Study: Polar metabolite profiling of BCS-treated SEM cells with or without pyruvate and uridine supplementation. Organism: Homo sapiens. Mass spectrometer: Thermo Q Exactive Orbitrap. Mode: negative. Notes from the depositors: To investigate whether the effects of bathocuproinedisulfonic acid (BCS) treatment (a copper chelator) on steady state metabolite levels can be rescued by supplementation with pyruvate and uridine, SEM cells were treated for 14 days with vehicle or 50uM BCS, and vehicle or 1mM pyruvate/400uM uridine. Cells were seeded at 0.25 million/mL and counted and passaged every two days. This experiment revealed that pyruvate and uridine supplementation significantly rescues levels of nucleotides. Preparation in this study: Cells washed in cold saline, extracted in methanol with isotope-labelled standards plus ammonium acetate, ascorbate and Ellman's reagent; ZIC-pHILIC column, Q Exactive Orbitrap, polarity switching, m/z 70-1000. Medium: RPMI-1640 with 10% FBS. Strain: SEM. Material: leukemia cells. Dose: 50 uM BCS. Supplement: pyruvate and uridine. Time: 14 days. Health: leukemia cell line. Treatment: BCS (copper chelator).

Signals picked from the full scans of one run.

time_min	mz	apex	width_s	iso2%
18.04	85.752	1.1e5	7	-
18.04	661.450	9.8e4	10	-
18.04	145.051	9.7e4	6	-
18.04	359.891	8.5e4	21	-
18.04	272.946	6.6e4	9	-
18.06	378.910	7.4e4	4	-
18.06	150.962	4.2e5	21	-
18.06	388.887	1.9e5	3	-
18.06	315.402	1.8e5	4	-
18.06	271.945	1.8e5	12	-
18.06	205.974	1.4e5	7	-
18.06	403.879	1.3e5	19	-
18.06	483.873	1.3e5	18	-
18.06	909.714	1.2e5	12	-
18.06	136.040	1.2e5	6	-
18.06	444.894	1.1e5	9	-
18.06	375.923	1.0e5	23	-
18.06	335.060	9.9e4	12	-
18.08	699.776	8.5e4	6	-
18.09	229.024	1.9e5	7	-
18.09	163.014	1.9e5	29	-
18.09	313.917	9.0e4	4	-
18.09	191.950	8.5e4	9	-
18.09	334.738	8.4e4	12	-
18.09	460.824	5.9e4	3	-
18.11	228.947	1.9e5	9	-
18.11	162.969	1.6e5	6	-
18.11	123.003	1.4e5	23	-
18.11	228.843	1.2e5	15	-
18.11	984.678	1.0e5	6	-
18.11	218.968	9.8e4	10	-
18.11	282.941	5.7e4	13	-
18.14	266.929	1.6e5	13	-
18.14	102.990	9.1e4	9	-
18.14	269.249	6.5e4	7	-
18.16	162.953	3.0e5	15	-
18.16	162.906	1.3e5	13	-
18.16	122.932	1.1e5	10	-
18.16	229.019	7.5e4	9	-
18.16	412.886	7.2e4	12	-
18.19	162.954	1.9e5	7	-
18.19	188.932	1.3e5	9	-
18.21	860.720	8.8e4	6	-
18.21	431.030	6.3e4	7	-
18.24	200.957	1.1e5	15	-
18.24	220.147	6.4e4	4	-
18.26	222.915	5.8e4	11	-
18.29	375.869	2.6e5	9	-
18.29	673.769	1.4e5	6	-
18.29	746.746	1.3e5	9	-
18.29	726.750	1.2e5	9	-
18.29	779.734	1.1e5	7	-
18.29	832.714	1.1e5	7	-
18.29	799.731	9.3e4	6	-
18.29	852.714	7.6e4	7	-
18.29	194.906	7.5e4	6	-
18.29	807.716	7.3e4	8	-
18.29	461.837	7.2e4	8	-
18.31	355.873	3.2e5	9	-
18.31	640.782	1.2e5	9	-
18.31	456.834	7.3e5	9	-
18.31	408.855	3.5e5	8	-
18.31	562.800	2.8e5	10	-
18.31	840.705	2.6e5	8	-
18.31	734.737	2.0e5	11	-
18.31	946.670	1.4e5	9	-
18.31	567.801	1.2e5	8	-
18.31	693.765	1.1e5	9	-
18.31	392.881	8.5e4	9	-
18.31	668.765	7.9e4	13	-
18.33	416.842	1.3e6	8	7
18.33	522.805	4.2e5	9	-
18.33	628.773	2.9e5	9	-
18.33	620.785	1.2e5	9	-
18.33	648.769	8.3e4	6	-
18.33	326.909	7.9e4	10	-
18.33	595.785	6.4e4	6	-
18.33	432.873	5.9e4	9	-
18.34	350.870	1.5e6	9	5
18.34	681.756	1.0e5	5	-
18.34	363.860	8.7e4	6	-
18.36	656.756	6.2e4	5	-
18.36	116.928	4.3e5	21	-
18.36	538.779	2.2e5	7	-
18.36	644.746	1.7e5	6	15
18.36	856.679	1.4e5	6	-
18.36	750.714	1.3e5	6	-
18.36	578.774	1.2e5	6	-
18.36	284.898	7.6e4	12	-
18.36	684.741	6.9e4	3	-
18.36	689.743	6.8e4	5	-
18.36	383.856	6.2e4	6	-
18.36	272.900	6.2e4	8	-
18.36	117.929	6.1e4	12	-
18.36	664.742	5.9e4	4	-
18.39	178.934	1.5e6	12	-
18.39	432.816	5.8e5	8	10
18.39	472.808	3.4e5	8	13
18.39	180.932	1.1e5	12	-
18.39	286.916	1.0e5	11	-
18.39	424.829	8.9e4	6	-
18.39	220.944	8.2e4	12	-
18.39	288.895	6.9e4	6	-
18.41	366.844	6.5e5	9	15
18.41	554.755	1.4e5	8	-
18.41	660.720	1.0e5	5	-
18.41	326.852	1.0e6	10	13
18.41	488.782	1.9e5	8	-
18.41	156.952	1.3e5	15	-
18.41	161.957	9.1e4	17	-
18.41	594.747	7.1e4	8	-
18.44	182.931	1.2e6	17	8
18.44	448.790	4.2e5	8	16
18.44	200.942	1.3e5	15	-
18.44	112.988	8.4e4	15	-
18.44	180.952	8.3e4	17	-
18.44	304.869	6.6e4	10	-
18.44	610.723	6.0e4	6	-
18.46	382.818	4.1e5	11	22
18.46	504.756	1.4e5	10	-
18.46	570.729	1.1e5	9	-
18.46	692.671	6.3e4	6	-
18.46	140.940	1.6e5	17	-
18.46	466.761	7.9e4	11	-
18.48	464.764	2.6e5	11	-
18.48	586.703	1.1e5	8	-
18.49	342.826	6.9e5	14	20
18.49	520.729	1.2e5	12	-
18.49	708.644	6.3e4	6	-
18.51	276.854	1.2e6	17	18
18.51	398.792	3.5e5	16	27
18.51	480.737	2.3e5	24	37
18.51	194.908	2.1e5	14	-
18.51	74.968	1.2e5	26	-
18.51	536.703	9.2e4	26	-
18.51	141.974	6.3e4	23	-
18.53	320.844	1.1e5	16	-
18.54	72.970	1.5e6	12	-
18.54	95.986	1.0e6	26	-
18.54	139.976	9.1e5	12	-
18.54	358.799	5.6e5	23	28
18.54	200.903	1.5e5	19	-
18.54	602.676	9.0e4	12	-
18.54	117.963	6.5e4	26	-
18.57	118.958	3.9e5	26	-
18.57	112.988	8.5e4	23	-
18.59	198.905	1.0e6	20	-
18.59	154.915	9.1e5	20	-
18.59	292.827	5.5e5	19	30
18.59	414.766	2.9e5	22	-
18.59	156.914	1.4e5	20	-
18.59	416.764	9.6e4	23	-
18.59	618.652	9.6e4	22	-
18.59	97.984	8.3e4	26	-
18.59	114.980	5.9e4	26	-
18.61	310.878	8.8e4	3	-
18.62	160.949	1.5e6	26	8
18.62	552.677	7.1e4	20	-
18.64	374.773	3.0e5	16	-
18.64	496.711	2.1e5	21	-
18.64	336.818	2.0e5	17	-
18.64	376.771	1.1e5	19	-
18.64	430.740	1.1e5	16	-
18.64	498.709	9.5e4	20	-
18.64	512.685	9.2e4	14	-
18.64	634.625	6.9e4	14	-
18.64	596.668	6.8e4	19	-
18.64	436.773	7.6e4	19	-
18.66	244.906	2.5e5	5	-
18.66	310.878	1.5e5	4	-
18.69	448.789	1.1e5	5	-
18.72	129.019	4.1e5	80	-
18.75	93.019	6.5e4	17	-
18.77	121.029	6.5e5	19	-
18.90	432.816	8.7e4	5	-
18.90	350.870	7.1e4	3	-
18.93	115.076	7.8e5	64	-
18.93	121.029	6.9e5	34	-
18.93	87.045	3.3e5	136	-
18.93	99.009	2.9e5	28	-
18.93	93.019	5.8e4	9	-
18.98	326.852	1.9e5	17	-
18.98	448.790	9.4e4	13	-
19.06	122.968	8.5e5	6	-
19.06	244.906	4.0e5	11	-
19.06	166.957	2.6e5	6	-
19.06	310.878	2.3e5	13	-
19.06	350.870	1.5e5	9	-
19.06	334.896	1.3e5	3	-
19.06	366.844	1.1e5	19	-
19.06	140.978	9.5e4	6	-
19.06	432.816	9.1e4	14	-
19.06	472.808	5.8e4	10	-
19.11	116.928	3.2e5	19	-
19.11	99.009	2.9e5	13	-
19.11	112.988	8.1e4	9	-
19.16	334.896	1.6e5	5	-
19.16	416.842	1.5e5	6	-
19.16	400.868	1.4e5	3	-
19.16	440.861	8.2e4	6	-
